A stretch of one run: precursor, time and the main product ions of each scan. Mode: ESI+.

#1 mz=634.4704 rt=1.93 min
65.0480(8.52)|69.9297(8.52)|71.0743(8.52)|86.0956(8.52)|134.1010(17.04)|146.9813(8.52)|184.0817(34.08)|195.0007(8.52)|209.8710(8.52)|252.9403(8.52)|291.7493(8.52)|307.2554(8.52)|353.3316(8.52)|370.3514(8.52)|408.9841(8.52)|409.3622(8.52)|418.1783(8.52)|437.9991(8.52)|449.2083(7.30)|449.9265(7.30)|450.4483(7.30)|483.4199(8.52)|493.4395(100.00)|533.3051(17.04)|560.9920(8.52)|565.9794(8.52)|616.4005(8.52)|627.7290(8.52)

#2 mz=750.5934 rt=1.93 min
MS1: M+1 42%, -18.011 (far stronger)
184.0779(83.11)|185.0860(6.15)|493.4551(4.10)|496.3721(4.10)|540.3776(4.10)|609.5147(6.15)|634.4192(4.10)|668.8527(4.10)|732.5887(6.15)|750.5950(100.00)

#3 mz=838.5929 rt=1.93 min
43.9448(6.99)|86.0916(6.99)|108.9384(6.99)|120.0695(6.99)|125.0039(6.99)|150.8744(6.99)|152.9304(6.99)|181.1022(6.99)|184.0798(51.76)|185.0784(6.99)|205.2023(6.99)|239.2072(6.99)|251.8820(6.99)|262.0780(13.98)|272.2793(6.99)|309.7955(13.98)|401.7801(6.99)|404.1837(6.99)|456.1723(6.99)|493.5457(6.99)|526.3018(6.99)|528.3123(13.98)|732.5925(13.98)|750.5988(100.00)|753.5549(27.96)|758.6017(13.98)|780.5742(13.98)|820.5536(13.98)

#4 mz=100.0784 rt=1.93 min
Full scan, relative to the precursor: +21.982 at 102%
40.9278(6.41)|41.0384(14.98)|42.0393(7.49)|43.0172(7.49)|44.0147(14.98)|44.9982(6.41)|46.0011(6.41)|54.0376(7.49)|55.0558(7.49)|56.0477(7.49)|57.0475(7.49)|58.0293(100.00)|59.0497(14.98)|60.9678(6.41)|61.0787(6.41)|64.0510(7.49)|64.9891(6.41)|65.0922(6.41)|67.0444(7.49)|67.9148(6.41)|69.0370(14.98)|71.0684(6.41)|72.0456(7.49)|77.0083(7.49)|82.0662(14.98)|83.0251(7.49)|98.0645(7.49)|100.0802(83.06)

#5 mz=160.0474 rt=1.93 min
43.0181(21.42)|44.0511(21.42)|44.9803(25.00)|46.9573(21.42)|55.0600(21.42)|56.0498(25.00)|57.9501(21.42)|58.0699(21.42)|58.9978(25.00)|65.0389(21.42)|66.0024(21.42)|68.0539(25.00)|70.0685(25.00)|70.9985(25.00)|75.9440(25.00)|86.0095(50.00)|87.0291(25.00)|91.0537(25.00)|100.0816(25.00)|104.0598(25.00)|107.0500(25.00)|114.0397(75.00)|116.0566(25.00)|118.0621(50.00)|130.0649(25.00)|131.0766(100.00)|132.0664(25.00)|133.0761(25.00)

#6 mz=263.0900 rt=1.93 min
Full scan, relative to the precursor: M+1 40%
55.0527(33.33)|70.0743(33.33)|81.0458(33.33)|86.0995(33.33)|96.0418(33.33)|97.0692(33.33)|110.0531(33.33)|117.0489(33.33)|123.0678(33.33)|130.0473(33.33)|134.9944(33.33)|144.0704(100.00)|146.0763(33.33)|148.0550(33.33)|155.0528(33.33)|165.0039(33.33)|173.0684(28.56)|174.0831(28.56)|175.0616(28.56)|176.0579(33.33)|177.0756(33.33)|178.0813(28.56)|180.1578(28.56)|180.9339(28.56)|190.0750(66.65)|192.0564(33.33)|200.0710(33.33)|201.0403(33.33)

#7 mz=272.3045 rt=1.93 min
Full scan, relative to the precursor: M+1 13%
43.0624(20.00)|44.0511(20.00)|57.0676(39.99)|61.0238(20.00)|62.0646(20.00)|70.0673(60.01)|74.0333(20.00)|75.0258(100.00)|79.0554(20.00)|85.1022(20.00)|90.0520(20.00)|93.0736(39.99)|95.0869(20.00)|104.0742(39.99)|105.0701(39.99)|107.0878(20.00)|109.1042(20.00)|114.0952(20.00)|133.1085(60.01)|141.0852(20.00)|157.8160(20.00)|158.1569(20.00)|160.0305(20.00)|166.0580(20.00)|171.0444(20.00)|175.1714(20.00)|177.1654(20.00)|272.3071(79.98)

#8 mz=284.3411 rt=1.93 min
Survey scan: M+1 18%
43.0559(1.81)|44.0520(1.81)|45.0472(1.81)|55.0527(1.81)|57.0729(3.63)|58.0657(3.63)|60.0822(11.92)|62.0524(1.81)|67.0593(3.63)|69.0721(1.81)|71.0850(3.63)|81.0711(3.63)|82.0178(1.81)|83.0520(1.81)|85.1035(3.63)|95.0911(1.81)|107.0907(1.81)|109.1012(5.44)|121.1050(1.81)|133.1020(3.63)|135.1169(1.81)|136.0627(12.23)|144.0182(1.81)|147.1194(3.63)|152.0557(1.81)|221.0696(3.63)|266.2993(5.44)|284.3411(100.00)

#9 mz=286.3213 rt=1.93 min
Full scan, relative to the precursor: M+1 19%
43.0559(17.65)|44.0520(17.65)|45.0302(17.65)|57.0315(17.65)|58.0657(17.65)|71.0826(17.65)|86.0356(17.65)|127.1499(17.65)|131.0621(17.65)|135.0826(17.65)|145.0742(17.65)|151.0695(35.30)|152.1580(17.65)|161.1276(17.65)|165.0977(17.65)|172.0641(17.65)|182.0699(17.65)|186.0988(17.65)|187.1183(35.30)|205.1661(17.65)|215.1030(35.30)|243.1072(17.65)|251.2088(17.65)|257.1147(17.65)|266.2947(17.65)|268.3098(52.93)|269.1115(17.65)|284.3364(100.00)

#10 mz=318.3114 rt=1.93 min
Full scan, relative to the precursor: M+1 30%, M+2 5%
60.0474(100.00)|69.0756(20.00)|77.9472(20.00)|80.0544(20.00)|83.0853(20.00)|91.0564(20.00)|97.1010(39.99)|112.8572(20.00)|119.0921(20.00)|123.1114(20.00)|147.0819(39.99)|148.0892(20.00)|198.2286(17.14)|203.0739(20.00)|205.1641(20.00)|252.2769(39.99)|259.1649(20.00)|264.2667(20.00)|265.2614(39.99)|268.3144(20.00)|270.2863(20.00)|272.0752(20.00)|275.0901(20.00)|282.2879(39.99)|286.3138(20.00)|300.1944(20.00)|300.2991(39.99)|318.3130(20.00)

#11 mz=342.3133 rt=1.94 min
71.0672(15.61)|76.0886(15.61)|78.1135(15.61)|89.0559(15.61)|97.0138(15.61)|99.0551(15.61)|113.8537(15.61)|135.0401(15.61)|147.0580(15.61)|193.1467(15.61)|206.0386(15.61)|226.1764(13.38)|227.1878(13.38)|228.2164(13.38)|229.0600(13.38)|229.1812(13.38)|243.9493(15.61)|246.2926(13.38)|247.1359(13.38)|259.1853(15.61)|260.8078(15.61)|280.1456(15.61)|282.2926(100.00)|283.2733(15.61)|296.3063(15.61)|301.2131(15.61)|302.2042(15.61)|308.1281(15.61)

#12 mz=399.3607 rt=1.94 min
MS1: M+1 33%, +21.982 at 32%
59.0313(50.00)|71.0873(50.00)|85.1035(100.00)|93.9979(50.00)|111.0460(50.00)|129.0587(100.00)|163.0097(50.00)|165.0995(50.00)|199.9498(50.00)|208.0244(50.00)|257.7348(42.85)|258.9500(42.85)|260.0480(42.85)|268.0452(42.85)|269.0447(42.85)|269.9167(42.85)|271.2830(42.85)|276.7055(50.00)|277.1077(42.85)|279.0576(42.85)|279.2431(42.85)|282.2619(50.00)|293.1938(100.00)|296.3184(50.00)|321.2130(50.00)|339.2545(50.00)|364.1490(50.00)|394.6540(50.00)

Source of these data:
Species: Homo sapiens
Instrument: ABI Sciex 6600 TripleTOF
Sample: material: breast cancer cells; genotype: YEATS8 knockdown; strain: MCF-7; chromatography: Reversed phase; ACQUITY UPLC BEH Amide (100 x 2.1mm,1.7um)
Data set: Untargeted metabolomic profile in control and YEATS4 knockdown MCF-7 cells
